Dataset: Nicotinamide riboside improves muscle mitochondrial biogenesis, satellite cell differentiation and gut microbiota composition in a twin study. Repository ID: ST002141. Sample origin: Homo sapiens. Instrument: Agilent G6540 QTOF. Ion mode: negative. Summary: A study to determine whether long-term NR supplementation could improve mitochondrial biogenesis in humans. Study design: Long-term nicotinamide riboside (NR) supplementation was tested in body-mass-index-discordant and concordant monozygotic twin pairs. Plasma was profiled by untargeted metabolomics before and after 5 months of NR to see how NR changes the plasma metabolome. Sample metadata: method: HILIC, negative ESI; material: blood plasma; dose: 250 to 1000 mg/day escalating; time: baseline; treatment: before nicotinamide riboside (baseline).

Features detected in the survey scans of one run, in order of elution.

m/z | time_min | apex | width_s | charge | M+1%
376.988 | 8.14 | 1.0e3 | 30 | - | -
294.985 | 8.14 | 8.2e2 | 19 | - | -
453.001 | 8.18 | 8.7e2 | 6 | - | -
547.000 | 8.21 | 8.1e2 | 18 | - | -
372.902 | 8.22 | 8.3e2 | 16 | - | -
608.997 | 8.22 | 8.2e2 | 6 | - | -
386.992 | 8.22 | 8.2e2 | 16 | - | -
436.991 | 8.23 | 8.2e2 | 6 | - | -
338.991 | 8.23 | 8.0e2 | 5 | - | -
372.988 | 8.23 | 8.0e2 | 10 | - | -
318.987 | 8.24 | 1.0e3 | 18 | - | -
162.839 | 8.24 | 8.2e2 | 16 | - | -
537.005 | 8.25 | 7.9e2 | 7 | - | -
370.996 | 8.26 | 8.8e2 | 6 | - | -
326.990 | 8.27 | 1.1e3 | 31 | - | -
454.995 | 8.28 | 8.5e2 | 7 | - | -
552.999 | 8.28 | 8.3e2 | 49 | - | -
226.993 | 8.28 | 8.1e2 | 15 | - | -
686.995 | 8.30 | 8.2e2 | 12 | - | -
400.992 | 8.31 | 8.6e2 | 6 | - | -
452.997 | 8.31 | 8.1e2 | 4 | - | -
560.992 | 8.32 | 8.3e2 | 3 | - | -
268.989 | 8.33 | 8.1e2 | 10 | - | -
384.993 | 8.34 | 9.7e2 | 8 | - | -
356.995 | 8.34 | 9.6e2 | 7 | - | -
406.993 | 8.35 | 8.6e2 | 4 | - | -
498.998 | 8.37 | 8.4e2 | 11 | - | -
536.998 | 8.37 | 8.1e2 | 44 | - | -
324.994 | 8.38 | 1.1e3 | 17 | - | -
470.996 | 8.38 | 9.0e2 | 10 | - | -
422.999 | 8.38 | 8.2e2 | 13 | - | -
368.996 | 8.39 | 9.0e2 | 3 | - | -
540.995 | 8.39 | 8.4e2 | 20 | - | -
286.991 | 8.39 | 8.0e2 | 5 | - | -
438.995 | 8.40 | 9.6e2 | 15 | - | -
755.000 | 8.41 | 8.9e2 | 18 | - | -
302.987 | 8.41 | 8.8e2 | 10 | - | -
683.003 | 8.42 | 8.0e2 | 4 | - | -
476.997 | 8.43 | 8.4e2 | 9 | - | -
400.999 | 8.43 | 8.4e2 | 34 | - | -
